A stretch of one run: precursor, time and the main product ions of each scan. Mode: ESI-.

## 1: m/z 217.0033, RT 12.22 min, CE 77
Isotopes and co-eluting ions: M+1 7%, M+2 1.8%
peakList <- data.frame(x = c(59.0139, 174.9930, 217.0021),
  int = c(100, 28, 8))

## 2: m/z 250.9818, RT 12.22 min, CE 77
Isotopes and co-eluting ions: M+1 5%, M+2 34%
peakList <- data.frame(x = c(111.2874),
  int = c(100))

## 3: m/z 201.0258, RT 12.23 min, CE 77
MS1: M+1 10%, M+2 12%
peakList <- data.frame(x = c(59.0140, 119.0143, 157.0359, 201.0258),
  int = c(100, 4, 7, 4))

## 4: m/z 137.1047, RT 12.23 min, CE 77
peakList <- data.frame(x = c(94.9806, 99.9259, 116.8612, 137.1047),
  int = c(11, 45, 11, 100))

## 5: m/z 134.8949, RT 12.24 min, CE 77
peakList <- data.frame(x = c(99.9259, 124.0605, 134.8949),
  int = c(12, 1, 100))

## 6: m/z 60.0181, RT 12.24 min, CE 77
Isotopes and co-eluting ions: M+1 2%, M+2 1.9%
peakList <- data.frame(x = c(60.0173),
  int = c(100))

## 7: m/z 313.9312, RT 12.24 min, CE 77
peakList <- data.frame(x = c(53.5547, 61.9886, 68.5053, 70.9237, 95.4223, 97.2940, 244.5194),
  int = c(33, 100, 35, 39, 39, 37, 35))

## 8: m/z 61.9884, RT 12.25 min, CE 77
peakList <- data.frame(x = c(45.9935, 61.9885),
  int = c(7, 100))

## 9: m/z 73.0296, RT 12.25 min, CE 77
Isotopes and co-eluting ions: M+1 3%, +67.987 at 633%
peakList <- data.frame(x = c(60.3543, 73.0297),
  int = c(5, 100))

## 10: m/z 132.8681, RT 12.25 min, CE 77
peakList <- data.frame(x = c(71.0140, 97.9312, 115.0042, 132.8680),
  int = c(11, 8, 20, 100))

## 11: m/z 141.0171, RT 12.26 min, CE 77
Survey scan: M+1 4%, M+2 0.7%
peakList <- data.frame(x = c(59.0139),
  int = c(100))

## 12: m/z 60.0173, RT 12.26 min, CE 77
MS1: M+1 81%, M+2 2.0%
peakList <- data.frame(x = c(60.0173),
  int = c(100))

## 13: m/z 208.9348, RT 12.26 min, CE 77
peakList <- data.frame(x = c(77.8126, 180.0270, 184.7513),
  int = c(92, 100, 94))

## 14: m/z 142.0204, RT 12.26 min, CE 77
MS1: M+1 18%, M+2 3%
peakList <- data.frame(x = c(44.2138, 59.0140, 60.0172, 110.9862, 118.2641),
  int = c(19, 89, 100, 22, 18))

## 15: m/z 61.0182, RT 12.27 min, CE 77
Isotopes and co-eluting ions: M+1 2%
peakList <- data.frame(x = c(61.0182),
  int = c(100))

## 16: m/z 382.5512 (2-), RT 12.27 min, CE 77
peakList <- data.frame(x = c(96.9700, 134.0474, 158.9256, 174.9808, 339.0788, 346.0547, 357.0902, 408.0151, 419.0457, 686.1428),
  int = c(16, 100, 26, 11, 25, 12, 17, 11, 21, 11))

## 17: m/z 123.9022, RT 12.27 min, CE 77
peakList <- data.frame(x = c(40.5811, 43.0537, 72.2584, 123.9022),
  int = c(8, 8, 9, 100))

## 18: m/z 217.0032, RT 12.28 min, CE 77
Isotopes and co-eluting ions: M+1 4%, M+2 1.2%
peakList <- data.frame(x = c(59.0139, 174.9921, 217.0023),
  int = c(100, 23, 6))

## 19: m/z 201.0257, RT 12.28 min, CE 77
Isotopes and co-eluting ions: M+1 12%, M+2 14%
peakList <- data.frame(x = c(51.0634, 59.0139, 157.0361),
  int = c(4, 100, 6))

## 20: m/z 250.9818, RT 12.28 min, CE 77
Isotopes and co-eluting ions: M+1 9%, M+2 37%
peakList <- data.frame(x = c(60.5584, 65.7525, 92.8535, 101.1353),
  int = c(88, 89, 100, 76))

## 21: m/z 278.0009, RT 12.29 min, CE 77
peakList <- data.frame(x = c(57.7985, 61.4703, 66.1009, 72.1574, 73.7840, 187.4920),
  int = c(90, 76, 100, 90, 87, 91))

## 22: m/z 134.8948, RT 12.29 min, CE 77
peakList <- data.frame(x = c(99.9259, 117.9240, 134.8949),
  int = c(10, 1, 100))

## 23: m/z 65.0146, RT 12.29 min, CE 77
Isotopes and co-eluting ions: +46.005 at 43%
peakList <- data.frame(x = c(40.6134, 65.0146),
  int = c(5, 100))

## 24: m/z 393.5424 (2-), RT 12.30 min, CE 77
peakList <- data.frame(x = c(163.1303, 239.5823),
  int = c(99, 100))

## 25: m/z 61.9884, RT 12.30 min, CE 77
peakList <- data.frame(x = c(45.9935, 61.9884),
  int = c(6, 100))

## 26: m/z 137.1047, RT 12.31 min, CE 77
peakList <- data.frame(x = c(47.0698, 88.0266, 94.9806, 99.9261, 114.9258, 137.1048),
  int = c(13, 10, 11, 51, 11, 100))

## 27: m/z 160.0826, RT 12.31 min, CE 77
peakList <- data.frame(x = c(41.9133, 69.9930, 108.1302, 160.0826),
  int = c(88, 82, 96, 100))

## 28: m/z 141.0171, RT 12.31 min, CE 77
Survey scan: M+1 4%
peakList <- data.frame(x = c(59.0140),
  int = c(100))

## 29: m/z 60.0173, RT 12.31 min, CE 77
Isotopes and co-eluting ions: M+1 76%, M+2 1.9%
peakList <- data.frame(x = c(60.0173),
  int = c(100))

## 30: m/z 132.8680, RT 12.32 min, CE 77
peakList <- data.frame(x = c(56.0729, 58.8924, 71.0140, 115.0043, 125.8507, 132.8681),
  int = c(7, 6, 10, 15, 6, 100))

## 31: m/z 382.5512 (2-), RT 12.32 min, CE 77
peakList <- data.frame(x = c(96.9697, 107.0363, 134.0475, 158.9257, 211.0022, 339.0793, 357.0900, 408.0088, 419.0435, 686.1401),
  int = c(22, 9, 100, 23, 12, 31, 18, 11, 18, 13))

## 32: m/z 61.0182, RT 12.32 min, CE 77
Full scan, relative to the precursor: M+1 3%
peakList <- data.frame(x = c(61.0182),
  int = c(100))

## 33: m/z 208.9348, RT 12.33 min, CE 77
peakList <- data.frame(x = c(68.1739, 85.1297, 94.1590, 157.8528, 162.2737),
  int = c(77, 100, 97, 77, 79))

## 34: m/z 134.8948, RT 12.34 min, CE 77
peakList <- data.frame(x = c(99.9260, 134.8950),
  int = c(14, 100))

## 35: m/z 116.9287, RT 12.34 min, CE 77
peakList <- data.frame(x = c(73.0296, 99.0090, 99.9259, 116.9287),
  int = c(50, 5, 36, 100))

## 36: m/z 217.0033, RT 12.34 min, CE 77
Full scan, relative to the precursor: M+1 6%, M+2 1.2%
peakList <- data.frame(x = c(59.0139, 174.9931, 217.0039),
  int = c(100, 27, 9))

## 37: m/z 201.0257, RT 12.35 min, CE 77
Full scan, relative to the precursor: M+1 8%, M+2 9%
peakList <- data.frame(x = c(59.0139, 78.5516, 201.0271),
  int = c(100, 5, 7))

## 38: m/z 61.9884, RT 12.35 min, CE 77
peakList <- data.frame(x = c(45.9935, 61.9885),
  int = c(6, 100))

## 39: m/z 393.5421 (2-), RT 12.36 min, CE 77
peakList <- data.frame(x = c(111.7479, 117.5443, 127.1777, 269.2186, 357.0763, 457.8678, 708.1249),
  int = c(81, 89, 78, 96, 77, 90, 100))

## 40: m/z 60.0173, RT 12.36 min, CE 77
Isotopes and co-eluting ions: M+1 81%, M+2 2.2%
peakList <- data.frame(x = c(59.0141, 60.0173),
  int = c(1, 100))

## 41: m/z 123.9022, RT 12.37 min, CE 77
peakList <- data.frame(x = c(43.1865, 46.0494, 48.1287, 48.3072, 84.2813, 123.9024),
  int = c(8, 9, 8, 8, 9, 100))

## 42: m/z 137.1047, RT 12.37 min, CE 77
peakList <- data.frame(x = c(83.0624, 99.9259, 137.1050),
  int = c(9, 41, 100))

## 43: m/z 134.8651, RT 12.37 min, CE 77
peakList <- data.frame(x = c(41.9666, 99.9260, 134.8662),
  int = c(4, 94, 100))

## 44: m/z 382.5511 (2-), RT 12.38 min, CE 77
peakList <- data.frame(x = c(96.9698, 107.0366, 134.0474, 158.9255, 211.0018, 272.9579, 339.0787, 357.0896, 419.0455, 686.1412),
  int = c(20, 11, 100, 27, 14, 11, 33, 17, 22, 14))

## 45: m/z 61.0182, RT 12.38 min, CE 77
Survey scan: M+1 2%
peakList <- data.frame(x = c(61.0182),
  int = c(100))

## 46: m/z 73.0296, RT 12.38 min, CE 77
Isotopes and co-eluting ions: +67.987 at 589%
peakList <- data.frame(x = c(41.4445, 73.0297),
  int = c(4, 100))

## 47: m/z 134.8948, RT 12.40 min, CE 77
peakList <- data.frame(x = c(48.9873, 99.9260, 134.8949),
  int = c(1, 12, 100))

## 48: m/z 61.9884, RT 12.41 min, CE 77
peakList <- data.frame(x = c(45.9935, 61.9885),
  int = c(7, 100))

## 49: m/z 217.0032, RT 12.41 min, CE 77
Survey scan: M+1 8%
peakList <- data.frame(x = c(59.0139, 78.9595, 174.9928, 217.0030),
  int = c(100, 4, 25, 7))

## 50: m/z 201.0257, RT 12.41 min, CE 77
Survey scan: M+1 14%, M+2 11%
peakList <- data.frame(x = c(59.0139, 157.0356, 179.9066, 201.0264),
  int = c(100, 7, 4, 5))

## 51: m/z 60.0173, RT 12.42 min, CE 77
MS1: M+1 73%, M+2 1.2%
peakList <- data.frame(x = c(60.0173),
  int = c(100))

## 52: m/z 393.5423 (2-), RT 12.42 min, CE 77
peakList <- data.frame(x = c(93.3954, 134.0475, 142.1325, 196.0481, 242.9232, 291.0340, 295.1029, 332.4467),
  int = c(50, 60, 50, 53, 53, 51, 100, 53))

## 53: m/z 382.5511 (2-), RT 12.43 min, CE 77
peakList <- data.frame(x = c(96.9696, 134.0475, 158.9257, 211.0019, 339.0793, 346.0563, 357.0898, 408.0147, 419.0456, 686.1489),
  int = c(19, 100, 22, 13, 27, 12, 14, 13, 23, 16))

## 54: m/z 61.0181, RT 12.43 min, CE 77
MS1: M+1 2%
peakList <- data.frame(x = c(61.0182),
  int = c(100))

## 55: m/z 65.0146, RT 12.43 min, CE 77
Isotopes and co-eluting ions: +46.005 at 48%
peakList <- data.frame(x = c(65.0147),
  int = c(100))

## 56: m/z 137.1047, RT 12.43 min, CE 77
peakList <- data.frame(x = c(93.0455, 99.9263, 133.9176, 137.1051),
  int = c(9, 49, 10, 100))

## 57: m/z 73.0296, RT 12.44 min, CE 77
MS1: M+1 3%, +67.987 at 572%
peakList <- data.frame(x = c(73.0296),
  int = c(100))

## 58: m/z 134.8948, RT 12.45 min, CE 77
peakList <- data.frame(x = c(43.4880, 68.3269, 71.3225, 99.9261, 109.7963, 134.8949),
  int = c(1, 1, 1, 12, 1, 100))

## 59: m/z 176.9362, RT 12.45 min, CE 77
peakList <- data.frame(x = c(78.9592, 158.9259, 176.9363),
  int = c(100, 13, 7))

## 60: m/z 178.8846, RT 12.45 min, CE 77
peakList <- data.frame(x = c(78.9592, 96.9699, 178.8844),
  int = c(100, 7, 17))

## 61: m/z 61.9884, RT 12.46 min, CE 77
peakList <- data.frame(x = c(45.9935, 61.9885),
  int = c(6, 100))

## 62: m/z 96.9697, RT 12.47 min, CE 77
peakList <- data.frame(x = c(78.9592, 96.9698),
  int = c(100, 43))

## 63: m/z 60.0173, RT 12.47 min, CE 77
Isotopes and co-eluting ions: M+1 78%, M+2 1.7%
peakList <- data.frame(x = c(60.0173),
  int = c(100))

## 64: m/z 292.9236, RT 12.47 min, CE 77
peakList <- data.frame(x = c(78.9592, 96.9615, 96.9699, 176.9370, 220.1479, 221.1545, 236.1049),
  int = c(92, 20, 100, 15, 28, 48, 20))

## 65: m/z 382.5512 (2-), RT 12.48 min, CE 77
peakList <- data.frame(x = c(96.9700, 134.0474, 158.9253, 211.0024, 272.9575, 339.0799, 346.0525, 357.0895, 419.0426, 686.1395),
  int = c(13, 100, 26, 10, 13, 19, 10, 18, 18, 12))

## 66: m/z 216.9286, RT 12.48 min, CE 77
peakList <- data.frame(x = c(59.0139, 78.9592, 96.9698, 174.9924, 198.9189),
  int = c(58, 100, 91, 18, 6))

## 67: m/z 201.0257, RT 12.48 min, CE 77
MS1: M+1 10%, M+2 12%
peakList <- data.frame(x = c(59.0140, 78.9591, 156.9966, 157.2055, 201.0255),
  int = c(100, 11, 9, 8, 8))

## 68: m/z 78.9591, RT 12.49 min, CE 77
peakList <- data.frame(x = c(62.9640, 78.9592),
  int = c(1, 100))

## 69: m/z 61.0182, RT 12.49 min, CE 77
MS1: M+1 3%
peakList <- data.frame(x = c(60.0749, 61.0182),
  int = c(1, 100))

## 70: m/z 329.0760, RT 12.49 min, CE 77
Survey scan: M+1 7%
peakList <- data.frame(x = c(78.9595, 96.9689, 119.1471, 131.0833, 178.8849, 196.8961, 213.0892, 314.3463),
  int = c(100, 35, 39, 79, 65, 81, 86, 42))

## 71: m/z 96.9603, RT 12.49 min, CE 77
peakList <- data.frame(x = c(78.9592),
  int = c(100))

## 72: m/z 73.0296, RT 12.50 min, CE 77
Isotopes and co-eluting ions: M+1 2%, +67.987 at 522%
peakList <- data.frame(x = c(61.9417, 73.0297),
  int = c(5, 100))

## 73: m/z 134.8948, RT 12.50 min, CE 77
peakList <- data.frame(x = c(48.3019, 81.4967, 99.9262, 134.8949),
  int = c(2, 3, 14, 100))

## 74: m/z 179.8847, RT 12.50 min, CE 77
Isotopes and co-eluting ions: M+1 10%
peakList <- data.frame(x = c(69.2561, 78.9592, 106.5075, 133.5277, 179.8851),
  int = c(5, 100, 5, 6, 18))

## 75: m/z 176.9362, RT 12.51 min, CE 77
peakList <- data.frame(x = c(78.9592, 158.9256, 176.9363),
  int = c(100, 14, 9))

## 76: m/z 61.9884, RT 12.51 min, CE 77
peakList <- data.frame(x = c(45.9935, 61.9885),
  int = c(8, 100))

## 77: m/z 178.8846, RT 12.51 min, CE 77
peakList <- data.frame(x = c(78.9592, 96.9699, 178.8846),
  int = c(100, 6, 21))

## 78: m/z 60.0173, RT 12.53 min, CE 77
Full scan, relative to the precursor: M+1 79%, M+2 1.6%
peakList <- data.frame(x = c(60.0173),
  int = c(100))

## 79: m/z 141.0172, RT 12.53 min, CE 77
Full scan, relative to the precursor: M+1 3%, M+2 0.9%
peakList <- data.frame(x = c(59.0139),
  int = c(100))

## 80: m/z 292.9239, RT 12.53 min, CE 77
peakList <- data.frame(x = c(78.9591, 88.1046, 96.9698, 176.9368, 194.0525, 220.1470, 221.1555, 236.1067),
  int = c(74, 9, 100, 23, 7, 21, 43, 35))

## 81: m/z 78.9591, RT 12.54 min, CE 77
peakList <- data.frame(x = c(62.9640, 78.9592),
  int = c(2, 100))

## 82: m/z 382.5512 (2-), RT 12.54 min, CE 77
peakList <- data.frame(x = c(96.9700, 103.0642, 107.0362, 134.0475, 135.6056, 151.6573, 158.9263, 193.4084, 339.0777, 563.2294),
  int = c(24, 16, 18, 100, 15, 15, 22, 18, 24, 16))

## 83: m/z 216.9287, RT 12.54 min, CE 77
peakList <- data.frame(x = c(49.0237, 59.0139, 78.9592, 96.9698, 174.9931, 198.9193),
  int = c(4, 72, 100, 92, 28, 6))

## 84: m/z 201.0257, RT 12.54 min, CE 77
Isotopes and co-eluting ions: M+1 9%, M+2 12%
peakList <- data.frame(x = c(53.8070, 55.1380, 55.8178, 59.0139, 157.0364),
  int = c(9, 8, 8, 100, 9))

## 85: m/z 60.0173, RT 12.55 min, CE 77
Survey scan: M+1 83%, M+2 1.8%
peakList <- data.frame(x = c(48.2328, 56.8441),
  int = c(98, 100))

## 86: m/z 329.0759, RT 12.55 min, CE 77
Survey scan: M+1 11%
peakList <- data.frame(x = c(78.9594, 131.0832, 173.1864, 178.8858, 196.8959),
  int = c(92, 99, 54, 62, 100))

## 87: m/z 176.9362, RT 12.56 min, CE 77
peakList <- data.frame(x = c(78.9592, 158.9258, 176.9366),
  int = c(100, 15, 9))

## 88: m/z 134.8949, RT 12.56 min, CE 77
peakList <- data.frame(x = c(90.9784, 99.9259, 132.0733, 134.8950),
  int = c(2, 15, 2, 100))

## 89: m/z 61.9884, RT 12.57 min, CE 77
peakList <- data.frame(x = c(45.9935, 61.9885),
  int = c(8, 100))

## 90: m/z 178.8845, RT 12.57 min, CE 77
peakList <- data.frame(x = c(78.9592, 96.9698, 178.8846),
  int = c(100, 7, 26))

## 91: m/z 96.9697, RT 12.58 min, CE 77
peakList <- data.frame(x = c(78.9592, 96.9697),
  int = c(100, 42))

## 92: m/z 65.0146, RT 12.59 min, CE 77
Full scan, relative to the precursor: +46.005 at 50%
peakList <- data.frame(x = c(64.0070, 65.0146),
  int = c(5, 100))

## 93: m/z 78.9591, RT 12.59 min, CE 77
peakList <- data.frame(x = c(62.9643, 78.9592),
  int = c(2, 100))

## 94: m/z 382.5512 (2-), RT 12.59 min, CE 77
peakList <- data.frame(x = c(91.3111, 94.3000, 96.9694, 131.5266, 134.0471, 136.3771, 158.9259, 216.0262, 248.1927, 339.0817),
  int = c(16, 16, 19, 15, 100, 15, 26, 21, 18, 30))

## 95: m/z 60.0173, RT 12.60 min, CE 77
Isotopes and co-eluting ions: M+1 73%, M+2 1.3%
peakList <- data.frame(x = c(60.0173),
  int = c(100))

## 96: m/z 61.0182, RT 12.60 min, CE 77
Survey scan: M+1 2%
peakList <- data.frame(x = c(61.0182),
  int = c(100))

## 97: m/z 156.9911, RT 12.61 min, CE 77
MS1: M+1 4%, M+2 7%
peakList <- data.frame(x = c(51.3727, 59.0139, 74.4758, 81.1550, 82.6459, 94.4615, 112.7582, 117.7687),
  int = c(9, 100, 9, 10, 10, 12, 13, 9))

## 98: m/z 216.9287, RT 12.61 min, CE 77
peakList <- data.frame(x = c(58.9281, 59.0139, 78.9592, 96.9697, 174.9926, 198.9192),
  int = c(5, 92, 100, 79, 23, 6))

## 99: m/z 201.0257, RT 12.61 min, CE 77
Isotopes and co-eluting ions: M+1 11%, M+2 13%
peakList <- data.frame(x = c(59.0139, 77.9742, 78.9593, 201.0253),
  int = c(100, 6, 6, 9))

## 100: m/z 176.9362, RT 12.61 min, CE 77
peakList <- data.frame(x = c(78.9592, 158.9256, 176.9358),
  int = c(100, 12, 9))

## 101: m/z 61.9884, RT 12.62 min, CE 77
peakList <- data.frame(x = c(45.9935, 61.9885),
  int = c(8, 100))

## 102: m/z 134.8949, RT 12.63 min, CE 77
peakList <- data.frame(x = c(97.0272, 99.9260, 134.8949),
  int = c(2, 15, 100))

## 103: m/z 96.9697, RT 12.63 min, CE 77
peakList <- data.frame(x = c(78.9592, 96.9697),
  int = c(100, 42))

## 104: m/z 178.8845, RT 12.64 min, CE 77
peakList <- data.frame(x = c(78.9592, 96.9697, 178.8845),
  int = c(100, 10, 21))

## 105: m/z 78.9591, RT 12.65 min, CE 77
peakList <- data.frame(x = c(46.9431, 62.9643, 78.9592),
  int = c(1, 2, 100))

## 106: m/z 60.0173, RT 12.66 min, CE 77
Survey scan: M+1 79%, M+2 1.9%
peakList <- data.frame(x = c(60.0173),
  int = c(100))

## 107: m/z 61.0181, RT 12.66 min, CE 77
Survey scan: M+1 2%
peakList <- data.frame(x = c(46.9138, 61.0182),
  int = c(1, 100))

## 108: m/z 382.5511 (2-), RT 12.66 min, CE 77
peakList <- data.frame(x = c(96.9694, 134.0477, 135.5736, 158.9255, 311.5576),
  int = c(38, 100, 28, 51, 30))

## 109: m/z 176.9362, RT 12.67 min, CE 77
peakList <- data.frame(x = c(78.9592, 158.9254, 176.9370),
  int = c(100, 12, 5))

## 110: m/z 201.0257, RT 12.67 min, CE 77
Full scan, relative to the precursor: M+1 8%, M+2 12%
peakList <- data.frame(x = c(50.8853, 51.2872, 59.0139, 63.4799, 109.4463, 156.2796, 157.0362, 201.0258),
  int = c(5, 6, 100, 5, 7, 5, 8, 11))

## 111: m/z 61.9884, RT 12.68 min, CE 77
peakList <- data.frame(x = c(45.9935, 61.9885),
  int = c(8, 100))

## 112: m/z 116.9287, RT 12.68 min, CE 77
peakList <- data.frame(x = c(73.0297, 99.0091, 99.9259, 101.1271, 116.9287),
  int = c(85, 7, 41, 4, 100))

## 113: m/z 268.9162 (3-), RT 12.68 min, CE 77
peakList <- data.frame(x = c(92.2905, 94.3788, 119.8438, 147.3700, 178.8849, 184.1349, 196.8953, 380.9097, 623.0771),
  int = c(23, 22, 21, 22, 67, 22, 100, 23, 25))

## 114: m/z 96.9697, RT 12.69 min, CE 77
peakList <- data.frame(x = c(78.9592, 96.9698),
  int = c(100, 44))

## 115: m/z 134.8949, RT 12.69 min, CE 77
peakList <- data.frame(x = c(43.0323, 99.9261, 134.8949),
  int = c(1, 11, 100))

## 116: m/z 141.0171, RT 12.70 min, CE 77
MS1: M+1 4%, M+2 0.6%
peakList <- data.frame(x = c(59.0139),
  int = c(100))

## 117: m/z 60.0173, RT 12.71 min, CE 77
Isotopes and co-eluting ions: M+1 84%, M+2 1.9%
peakList <- data.frame(x = c(60.0173),
  int = c(100))

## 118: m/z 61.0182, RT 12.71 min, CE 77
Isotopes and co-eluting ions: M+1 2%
peakList <- data.frame(x = c(61.0182),
  int = c(100))

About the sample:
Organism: Escherichia coli
Acquired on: Thermo Orbitrap Exploris 240
Sample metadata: treatment: untreated growth control; material: bacterial cell pellet; strain: clinical isolate; time: 0 h
Dataset: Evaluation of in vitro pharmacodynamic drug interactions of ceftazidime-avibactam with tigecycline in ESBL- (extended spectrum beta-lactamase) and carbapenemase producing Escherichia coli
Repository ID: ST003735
